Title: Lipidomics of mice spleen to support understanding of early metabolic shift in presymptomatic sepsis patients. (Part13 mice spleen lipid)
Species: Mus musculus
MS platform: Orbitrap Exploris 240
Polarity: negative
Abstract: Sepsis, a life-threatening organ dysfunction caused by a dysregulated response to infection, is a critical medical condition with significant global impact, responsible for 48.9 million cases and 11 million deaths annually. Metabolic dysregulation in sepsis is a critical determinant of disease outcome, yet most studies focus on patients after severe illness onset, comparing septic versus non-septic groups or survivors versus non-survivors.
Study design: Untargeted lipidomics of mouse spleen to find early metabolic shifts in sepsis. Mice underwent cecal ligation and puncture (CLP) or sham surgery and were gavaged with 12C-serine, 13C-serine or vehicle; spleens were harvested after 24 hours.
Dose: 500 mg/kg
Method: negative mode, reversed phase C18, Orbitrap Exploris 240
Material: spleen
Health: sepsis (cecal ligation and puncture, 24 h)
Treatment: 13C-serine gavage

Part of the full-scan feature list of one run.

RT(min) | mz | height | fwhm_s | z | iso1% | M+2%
4.44 | 824.004 | 4.2e5 | 5 | 1 | 76 | 94
4.44 | 639.127 | 4.1e5 | 5 | 1 | 56 | 44
4.44 | 780.044 | 3.7e5 | 5 | 1 | 56 | 48
4.44 | 761.996 | 2.5e5 | 5 | 1 | 66 | -
4.44 | 786.998 | 2.5e5 | 5 | 1 | 57 | 75
4.44 | 1188.251 | 2.1e5 | 3 | 1 | 103 | 52
4.44 | 798.100 | 2.0e5 | 4 | - | - | -
4.44 | 1099.200 | 1.9e5 | 3 | 1 | 55 | -
4.44 | 799.103 | 1.9e5 | 4 | 1 | 71 | -
4.44 | 683.135 | 1.9e5 | 4 | - | - | -
4.44 | 834.033 | 1.8e5 | 5 | 1 | 58 | 44
4.44 | 1187.250 | 1.8e5 | 3 | - | - | -
4.44 | 1097.201 | 1.6e5 | 3 | 1 | 98 | -
4.44 | 778.967 | 1.6e5 | 5 | - | - | -
4.44 | 739.012 | 1.5e5 | 5 | 1 | 55 | 56
4.44 | 737.012 | 1.3e5 | 5 | - | - | -
4.44 | 685.134 | 1.0e5 | 4 | - | - | -
4.44 | 866.052 | 1.0e5 | 5 | 1 | 53 | 94
4.44 | 738.009 | 1.0e5 | 4 | - | - | -
4.45 | 593.122 | 3.7e5 | 5 | 1 | 53 | 33
4.45 | 778.048 | 2.4e5 | 5 | 1 | 77 | -
4.45 | 722.050 | 1.9e5 | 5 | 1 | 72 | 60
4.45 | 720.992 | 1.9e5 | 5 | 1 | 52 | 32
4.45 | 953.122 | 1.8e5 | 4 | 1 | 73 | 75
4.45 | 805.076 | 1.8e5 | 4 | 1 | 79 | 65
4.45 | 718.995 | 1.4e5 | 5 | 1 | 66 | -
4.45 | 684.136 | 1.3e5 | 4 | - | - | -
4.45 | 226.966 | 1.2e5 | 22 | - | - | -
4.45 | 801.048 | 1.2e5 | 5 | 1 | 57 | -
4.45 | 746.026 | 1.1e5 | 5 | 1 | 48 | 84
4.45 | 776.971 | 1.1e5 | 6 | - | - | -
4.46 | 695.130 | 4.3e5 | 5 | 1 | 53 | 40
4.46 | 704.025 | 3.0e5 | 4 | 1 | 47 | 91
4.46 | 714.054 | 1.8e5 | 5 | 1 | 68 | 64
4.50 | 209.834 | 1.5e5 | 38 | - | - | -
4.50 | 618.477 | 1.3e5 | 5 | 1 | 36 | -
4.51 | 346.177 | 2.6e5 | 5 | 1 | 20 | -
4.53 | 207.837 | 3.9e5 | 38 | - | - | -
4.56 | 205.840 | 3.7e5 | 40 | - | - | -
4.57 | 843.517 | 2.2e5 | 5 | 1 | 49 | 16
4.57 | 789.144 | 1.2e5 | 5 | 1 | 67 | 54
4.60 | 830.497 | 1.6e5 | 7 | 1 | 59 | 24
4.61 | 725.121 | 1.3e5 | 7 | 1 | 56 | 42
4.62 | 848.058 | 2.3e5 | 6 | 1 | 79 | 89
4.62 | 744.047 | 1.2e5 | 7 | 1 | 58 | 72
4.63 | 858.087 | 2.1e5 | 6 | 1 | 79 | 62
4.63 | 829.134 | 1.9e5 | 6 | 1 | 74 | 50
4.64 | 669.119 | 1.0e5 | 7 | - | - | -
4.64 | 579.069 | 1.0e5 | 7 | 1 | 52 | 37
4.65 | 263.889 | 1.3e5 | 38 | - | - | -
4.66 | 869.533 | 4.2e5 | 5 | 1 | 54 | 16
4.66 | 257.819 | 2.0e5 | 40 | - | - | -
4.66 | 303.939 | 1.2e5 | 15 | - | - | -
4.67 | 261.892 | 1.7e5 | 15 | - | - | -
4.67 | 881.518 | 1.6e5 | 5 | 1 | 57 | 18
4.71 | 249.978 | 4.2e5 | 3 | - | - | -
4.71 | 695.130 | 1.2e5 | 3 | - | - | -
4.72 | 906.062 | 4.0e5 | 10 | - | - | -
4.72 | 880.060 | 2.9e5 | 9 | 1 | 88 | -
4.72 | 917.167 | 2.7e5 | 9 | 1 | 92 | -
4.73 | 921.030 | 7.2e5 | 10 | - | - | -
4.73 | 919.032 | 5.9e5 | 10 | - | - | -
4.73 | 923.028 | 4.3e5 | 10 | - | - | -
4.73 | 943.068 | 4.1e5 | 9 | - | - | -
4.73 | 847.161 | 2.7e5 | 8 | - | - | -
4.73 | 915.089 | 2.5e5 | 8 | - | - | -
4.73 | 795.518 | 2.2e5 | 6 | - | - | -
4.73 | 890.172 | 2.1e5 | 7 | - | - | -
4.73 | 846.165 | 2.1e5 | 7 | - | - | -
4.73 | 864.193 | 1.9e5 | 7 | - | - | -
4.73 | 928.067 | 1.9e5 | 8 | - | - | -
4.74 | 923.142 | 3.5e5 | 7 | - | - | -
4.74 | 946.063 | 2.8e5 | 7 | - | - | -
4.74 | 316.075 | 2.3e5 | 5 | - | - | -
4.74 | 265.148 | 1.2e5 | 7 | - | - | -
4.75 | 297.047 | 7.2e5 | 5 | - | - | -
4.75 | 203.074 | 5.4e5 | 5 | - | - | -
4.75 | 872.184 | 4.5e5 | 6 | - | - | -
4.75 | 201.071 | 2.9e5 | 6 | - | - | -
4.75 | 941.146 | 2.5e5 | 10 | - | - | -
4.75 | 889.173 | 2.0e5 | 6 | - | - | -
4.75 | 581.140 | 1.8e5 | 6 | - | - | -
4.76 | 942.068 | 5.3e5 | 7 | - | - | -
4.76 | 828.195 | 5.0e5 | 5 | - | - | -
4.76 | 924.143 | 3.8e5 | 6 | 1 | 74 | 45
4.76 | 837.175 | 3.3e5 | 5 | 1 | 85 | 75
4.76 | 952.096 | 3.0e5 | 8 | 1 | 85 | 68
4.76 | 508.876 | 2.9e5 | 9 | - | - | -
4.76 | 227.493 | 2.9e5 | 5 | - | - | -
4.76 | 847.086 | 2.9e5 | 5 | 1 | 84 | 99
4.76 | 873.102 | 2.7e5 | 3 | - | - | -
4.76 | 848.161 | 2.2e5 | 7 | - | - | -
4.76 | 859.116 | 1.9e5 | 3 | - | - | -
4.76 | 858.116 | 1.9e5 | 5 | - | - | -
4.76 | 840.114 | 1.5e5 | 6 | - | - | -
4.77 | 871.184 | 4.7e5 | 6 | - | - | -
4.77 | 845.165 | 2.1e5 | 8 | - | - | -
4.77 | 243.053 | 2.1e5 | 5 | - | - | -
4.77 | 298.047 | 2.1e5 | 4 | - | - | -
4.78 | 887.115 | 4.5e5 | 5 | 1 | 68 | 37
4.78 | 915.192 | 4.3e5 | 5 | 1 | 67 | -
4.78 | 570.846 | 3.0e5 | 6 | - | - | -
4.78 | 783.188 | 2.5e5 | 6 | - | - | -
4.78 | 942.147 | 2.3e5 | 7 | - | - | -
4.78 | 857.115 | 1.8e5 | 5 | - | - | -
4.78 | 917.084 | 1.6e5 | 4 | - | - | -
4.79 | 922.028 | 7.5e5 | 10 | - | - | -
4.79 | 905.062 | 5.3e5 | 10 | - | - | -
4.79 | 944.066 | 4.7e5 | 8 | 1 | 66 | -
4.79 | 907.060 | 4.7e5 | 10 | 1 | 85 | 68
4.79 | 886.116 | 4.5e5 | 6 | - | - | -
4.79 | 890.092 | 3.8e5 | 8 | 1 | 45 | -
4.79 | 888.115 | 2.4e5 | 6 | 1 | 71 | -
4.79 | 960.072 | 2.0e5 | 5 | - | - | -
4.79 | 970.100 | 1.9e5 | 6 | - | - | -
4.79 | 618.477 | 1.0e5 | 4 | - | - | -
4.80 | 918.032 | 6.9e5 | 10 | - | - | -
4.82 | 986.114 | 1.1e5 | 5 | - | - | -
4.85 | 695.130 | 1.9e5 | 5 | 1 | 50 | -
4.86 | 235.926 | 8.1e5 | 3 | - | - | -
4.86 | 249.978 | 7.7e5 | 3 | - | - | -
4.86 | 215.868 | 4.6e5 | 3 | - | - | -
4.86 | 225.897 | 4.2e5 | 3 | - | - | -
4.86 | 239.949 | 4.2e5 | 3 | - | - | -
4.86 | 352.853 | 2.3e5 | 5 | - | - | -
4.86 | 231.932 | 1.6e5 | 3 | - | - | -
4.86 | 704.026 | 1.4e5 | 4 | 1 | 61 | 107
4.86 | 227.894 | 1.4e5 | 2 | - | - | -
4.86 | 714.054 | 1.4e5 | 4 | 1 | 47 | 70
4.86 | 205.988 | 1.3e5 | 3 | - | - | -
4.86 | 241.946 | 1.3e5 | 3 | - | - | -
4.91 | 938.090 | 3.0e5 | 5 | 1 | 77 | 74
4.91 | 871.007 | 1.8e5 | 5 | 1 | 61 | 56
4.91 | 939.014 | 1.6e5 | 5 | - | - | -
4.92 | 905.978 | 8.5e5 | 5 | 1 | 65 | 67
4.92 | 903.980 | 6.0e5 | 5 | 1 | 79 | -
4.92 | 857.131 | 5.2e5 | 5 | 1 | 78 | 70
4.92 | 779.116 | 4.4e5 | 5 | - | - | -
4.92 | 877.113 | 3.9e5 | 5 | 1 | 80 | 59
4.92 | 934.067 | 2.8e5 | 5 | 1 | 75 | 49
4.92 | 930.064 | 2.0e5 | 5 | 1 | 71 | 46
4.92 | 869.009 | 1.7e5 | 5 | 1 | 62 | -
4.92 | 965.989 | 1.6e5 | 5 | 1 | 57 | 56
4.92 | 699.095 | 1.5e5 | 4 | 1 | 68 | 50
4.92 | 937.014 | 1.3e5 | 5 | 1 | 82 | -
4.92 | 913.015 | 1.3e5 | 5 | - | - | -
4.92 | 963.989 | 1.2e5 | 5 | 1 | 92 | -
4.92 | 949.119 | 9.9e4 | 5 | 1 | 79 | -
4.93 | 845.533 | 4.9e5 | 5 | 1 | 63 | 17
4.93 | 781.113 | 4.2e5 | 5 | 1 | 60 | 39
4.93 | 780.116 | 3.6e5 | 4 | - | - | -
4.93 | 806.134 | 2.9e5 | 4 | 1 | 65 | 63
4.93 | 974.020 | 1.5e5 | 5 | 1 | 76 | 75
4.93 | 919.164 | 1.4e5 | 5 | - | - | -
4.93 | 799.140 | 1.4e5 | 10 | 1 | 60 | 50
4.93 | 912.015 | 1.4e5 | 5 | - | - | -
5.03 | 922.560 | 1.5e5 | 6 | 1 | 64 | 22
5.10 | 953.121 | 1.3e5 | 5 | 1 | 92 | 76
5.11 | 588.466 | 1.3e5 | 5 | 1 | 41 | -
5.11 | 803.104 | 1.0e5 | 5 | 1 | 73 | 70
5.12 | 821.533 | 5.8e5 | 5 | 1 | 50 | 19
5.12 | 242.898 | 9.7e4 | 21 | - | - | -
5.13 | 718.046 | 5.3e5 | 5 | 1 | 38 | 8
5.13 | 738.135 | 3.8e5 | 5 | 1 | 63 | 34
5.13 | 720.078 | 2.2e5 | 5 | 1 | 51 | 54
5.13 | 769.146 | 1.3e5 | 5 | - | - | -
5.15 | 728.107 | 5.9e5 | 6 | 1 | 72 | 80
5.15 | 764.037 | 4.4e5 | 5 | 1 | 60 | 66
5.15 | 695.995 | 4.3e5 | 6 | 1 | 48 | 50
5.15 | 563.130 | 3.9e5 | 4 | 1 | 42 | 32
5.15 | 693.997 | 3.4e5 | 6 | 1 | 54 | -
5.15 | 709.181 | 2.0e5 | 5 | 1 | 55 | 28
5.15 | 702.030 | 1.6e5 | 7 | 1 | 53 | -
5.15 | 662.083 | 1.5e5 | 5 | - | - | -
5.15 | 788.074 | 1.4e5 | 5 | 1 | 69 | 80
5.15 | 727.033 | 1.4e5 | 6 | 1 | 51 | 66
5.15 | 745.111 | 1.3e5 | 5 | - | - | -
5.15 | 663.084 | 1.1e5 | 5 | 1 | 60 | -
5.15 | 770.149 | 1.0e5 | 5 | - | - | -
5.16 | 667.135 | 7.1e5 | 6 | 1 | 56 | 47
5.16 | 754.008 | 2.8e5 | 5 | 1 | 56 | 89
5.16 | 712.058 | 2.0e5 | 6 | 1 | 48 | -
5.16 | 774.065 | 1.5e5 | 5 | 1 | 52 | 61
5.16 | 758.003 | 1.2e5 | 5 | 1 | 37 | -
5.16 | 686.060 | 1.0e5 | 5 | 1 | 44 | 66
5.17 | 789.144 | 7.0e5 | 4 | 1 | 58 | 61
5.17 | 881.518 | 3.6e5 | 5 | 1 | 62 | 30
5.17 | 409.311 | 2.7e5 | 4 | 1 | 31 | -
5.17 | 671.099 | 2.6e5 | 5 | - | - | -
5.17 | 672.100 | 2.5e5 | 3 | 1 | 57 | 24
5.17 | 914.009 | 2.0e5 | 5 | 1 | 52 | 87
5.17 | 905.113 | 1.8e5 | 5 | 1 | 89 | 60
5.17 | 461.116 | 1.5e5 | 7 | - | - | -
5.17 | 746.114 | 1.1e5 | 5 | - | - | -
5.17 | 677.045 | 1.0e5 | 5 | 1 | 67 | 88
5.19 | 769.502 | 2.2e5 | 6 | 1 | 47 | -
5.24 | 840.008 | 4.1e5 | 5 | 1 | 51 | 33
5.24 | 829.980 | 1.7e5 | 3 | 1 | 56 | 74
5.26 | 838.011 | 3.3e5 | 5 | 1 | 72 | -
5.26 | 755.115 | 2.4e5 | 5 | 1 | 65 | 38
